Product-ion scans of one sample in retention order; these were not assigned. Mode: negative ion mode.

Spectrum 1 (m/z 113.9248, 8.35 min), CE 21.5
# weak, up to 20%
71.046; 97.930
# strong, over 20%
68.994; 69.998; 113.925

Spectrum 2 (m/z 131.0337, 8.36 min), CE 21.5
# weak, up to 20%
85.064
# strong, over 20%
87.044; 99.924; 113.925; 131.034

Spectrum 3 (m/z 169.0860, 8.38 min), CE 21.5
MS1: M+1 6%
# weak, up to 20%
70.069; 71.049; 97.064; 110.108
# strong, over 20%
125.096; 169.086

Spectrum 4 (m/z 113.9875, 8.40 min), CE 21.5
# weak, up to 20%
76.093; 89.064; 91.944; 113.987
# strong, over 20%
68.994; 69.003; 69.007; 69.998; 97.930

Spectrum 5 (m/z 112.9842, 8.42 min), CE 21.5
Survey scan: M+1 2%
# weak, up to 20%
70.639; 112.984
# strong, over 20%
68.994

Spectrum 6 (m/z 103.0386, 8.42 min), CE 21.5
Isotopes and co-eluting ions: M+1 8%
# strong, over 20%
57.033; 59.049; 99.925; 100.924; 103.038

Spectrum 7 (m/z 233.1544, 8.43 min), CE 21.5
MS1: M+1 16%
# weak, up to 20%
188.941; 223.033
# strong, over 20%
233.154

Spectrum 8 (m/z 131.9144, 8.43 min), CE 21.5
# weak, up to 20%
83.068; 93.893; 98.001; 99.924; 100.932; 114.941
# strong, over 20%
115.919

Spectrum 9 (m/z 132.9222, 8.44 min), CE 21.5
# weak, up to 20%
100.932; 116.920
# strong, over 20%
115.919; 132.922

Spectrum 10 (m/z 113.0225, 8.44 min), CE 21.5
# strong, over 20%
68.994

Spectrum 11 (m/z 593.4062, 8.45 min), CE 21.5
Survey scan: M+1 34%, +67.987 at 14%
# strong, over 20%
71.218; 71.222; 71.226; 71.230; 101.866; 107.620; 113.410; 148.611; 156.571; 159.674; 241.453

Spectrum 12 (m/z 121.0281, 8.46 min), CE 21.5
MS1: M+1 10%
# weak, up to 20%
53.370; 66.974; 70.808; 71.785; 105.399; 106.587
# strong, over 20%
121.028

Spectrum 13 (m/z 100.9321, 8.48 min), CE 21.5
# weak, up to 20%
100.902
# strong, over 20%
99.924; 100.925; 100.932

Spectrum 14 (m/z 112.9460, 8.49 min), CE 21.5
# strong, over 20%
68.994

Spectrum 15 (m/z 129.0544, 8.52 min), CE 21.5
# strong, over 20%
85.028; 97.087; 99.924; 101.023

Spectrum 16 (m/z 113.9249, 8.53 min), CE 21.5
# weak, up to 20%
53.005; 69.954; 70.937; 88.901; 97.930; 104.899
# strong, over 20%
68.994; 69.998; 113.925

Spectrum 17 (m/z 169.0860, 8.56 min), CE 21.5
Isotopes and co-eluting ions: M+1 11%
# weak, up to 20%
64.901; 71.049; 100.099; 122.879
# strong, over 20%
125.096; 169.086

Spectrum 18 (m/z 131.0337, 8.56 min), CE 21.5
# weak, up to 20%
65.086; 98.938; 131.033
# strong, over 20%
87.044; 99.924; 113.925

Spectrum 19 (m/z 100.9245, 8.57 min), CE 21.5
# weak, up to 20%
70.515; 70.520
# strong, over 20%
100.925

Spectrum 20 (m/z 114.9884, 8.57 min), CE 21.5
# weak, up to 20%
51.958; 65.984; 97.930; 114.988
# strong, over 20%
68.994; 99.924

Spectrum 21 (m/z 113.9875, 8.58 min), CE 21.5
# weak, up to 20%
97.930; 113.988
# strong, over 20%
68.994; 69.003; 69.007; 69.998

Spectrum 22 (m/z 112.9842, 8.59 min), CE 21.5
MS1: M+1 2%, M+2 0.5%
# weak, up to 20%
70.902; 112.984
# strong, over 20%
68.994

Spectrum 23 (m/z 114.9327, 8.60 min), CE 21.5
# weak, up to 20%
71.078; 97.930; 100.912
# strong, over 20%
68.994; 99.924; 114.933

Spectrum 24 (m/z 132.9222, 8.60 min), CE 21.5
# weak, up to 20%
100.932; 116.920
# strong, over 20%
115.919; 132.922

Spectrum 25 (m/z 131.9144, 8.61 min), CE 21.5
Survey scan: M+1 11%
# weak, up to 20%
89.076; 99.924; 100.932
# strong, over 20%
115.919

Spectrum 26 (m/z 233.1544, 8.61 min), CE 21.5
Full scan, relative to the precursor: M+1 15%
# weak, up to 20%
59.039; 154.961; 219.081; 219.100
# strong, over 20%
233.154

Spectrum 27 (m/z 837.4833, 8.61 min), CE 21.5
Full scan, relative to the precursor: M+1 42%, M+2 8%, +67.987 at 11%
# weak, up to 20%
59.981; 93.050; 93.056; 122.928; 132.002; 187.904; 360.277; 456.450
# strong, over 20%
837.483

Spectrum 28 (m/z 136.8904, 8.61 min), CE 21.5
# weak, up to 20%
51.434; 78.241; 80.250; 93.033; 97.497; 121.669
# strong, over 20%
71.168; 136.890

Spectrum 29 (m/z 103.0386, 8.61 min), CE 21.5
# weak, up to 20%
90.113
# strong, over 20%
57.033; 100.924; 103.039

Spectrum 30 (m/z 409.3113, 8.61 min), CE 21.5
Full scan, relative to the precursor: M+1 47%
# weak, up to 20%
71.222; 71.226; 152.995; 159.012
# strong, over 20%
409.311

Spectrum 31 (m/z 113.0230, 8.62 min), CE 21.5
# strong, over 20%
68.994

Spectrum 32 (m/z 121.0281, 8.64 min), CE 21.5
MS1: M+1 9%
# weak, up to 20%
50.255; 53.275; 63.243; 69.036; 97.263; 97.269; 101.546
# strong, over 20%
69.032; 121.028

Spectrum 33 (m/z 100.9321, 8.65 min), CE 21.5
# weak, up to 20%
73.992
# strong, over 20%
100.932

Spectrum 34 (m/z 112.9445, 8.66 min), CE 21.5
# strong, over 20%
68.994

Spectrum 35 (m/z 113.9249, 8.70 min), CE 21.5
# weak, up to 20%
64.059; 85.111; 97.930
# strong, over 20%
68.994; 69.998; 113.925

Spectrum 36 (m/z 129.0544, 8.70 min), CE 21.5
# strong, over 20%
61.970; 85.028; 99.924; 129.054

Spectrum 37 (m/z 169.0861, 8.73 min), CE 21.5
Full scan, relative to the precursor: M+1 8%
# weak, up to 20%
52.988; 90.062
# strong, over 20%
125.096; 169.086

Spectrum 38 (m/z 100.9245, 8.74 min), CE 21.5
# weak, up to 20%
74.927; 80.969
# strong, over 20%
100.925

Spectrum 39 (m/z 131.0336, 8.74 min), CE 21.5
# weak, up to 20%
59.012; 85.064; 131.035
# strong, over 20%
87.044; 99.924; 113.925

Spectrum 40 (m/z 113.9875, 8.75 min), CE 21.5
# weak, up to 20%
53.045; 72.008; 97.930; 113.987
# strong, over 20%
68.994; 69.998

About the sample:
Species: Solanum lycopersicum
Mass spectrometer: Thermo Q Exactive Plus Orbitrap
Method: C30 reversed phase, negative mode
Strain: Moneymaker
Material: roots
Extract: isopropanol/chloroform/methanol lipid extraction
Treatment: hypoxia (48 h waterlogging)
This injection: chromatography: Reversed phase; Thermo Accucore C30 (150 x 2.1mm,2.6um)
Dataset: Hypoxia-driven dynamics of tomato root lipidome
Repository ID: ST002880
